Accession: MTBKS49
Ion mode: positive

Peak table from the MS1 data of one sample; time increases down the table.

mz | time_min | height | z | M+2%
322.968 | 1.17 | 1.1e2 | - | -
277.970 | 1.17 | 9.1e1 | - | -
306.993 | 1.17 | 6.3e1 | - | -
187.980 | 1.17 | 5.6e1 | - | -
169.974 | 1.17 | 5.1e1 | - | -
250.970 | 1.17 | 5.0e1 | - | -
448.855 | 1.17 | 4.7e1 | - | -
317.969 | 1.17 | 4.5e1 | - | -
382.968 | 1.17 | 3.8e1 | - | -
229.967 | 1.18 | 1.4e2 | - | -
452.846 | 1.18 | 6.4e1 | - | -
190.949 | 1.18 | 6.4e1 | - | -
189.954 | 1.18 | 4.1e1 | - | -
450.845 | 1.18 | 3.9e1 | - | -
238.946 | 1.18 | 8.4e1 | 1 | -
308.970 | 1.18 | 4.2e1 | - | -
377.856 | 1.19 | 3.7e1 | - | -
398.986 | 1.19 | 3.5e1 | - | -
273.974 | 1.21 | 5.5e1 | - | -
223.061 | 1.23 | 4.4e1 | - | -
247.040 | 1.23 | 3.8e1 | - | -
281.049 | 1.23 | 8.9e1 | - | -
149.934 | 1.23 | 4.6e1 | - | -
157.980 | 1.23 | 3.5e1 | - | -
177.040 | 1.24 | 1.1e2 | - | -
278.965 | 1.25 | 6.4e1 | - | -
227.978 | 1.25 | 3.7e1 | - | -
223.065 | 1.26 | 4.5e1 | - | -
161.968 | 1.26 | 3.6e1 | - | -
380.835 | 1.27 | 3.7e1 | - | -
114.957 | 1.29 | 1.0e2 | - | -
182.963 | 1.29 | 9.9e1 | - | -
297.080 | 1.29 | 9.3e1 | - | -
326.985 | 1.29 | 3.6e1 | - | -
298.082 | 1.29 | 3.5e1 | - | -
479.957 | 1.30 | 1.3e2 | - | -
481.953 | 1.30 | 6.2e1 | - | -
128.951 | 1.30 | 5.9e1 | - | -
277.031 | 1.31 | 1.0e2 | - | -
261.058 | 1.31 | 4.9e1 | - | -
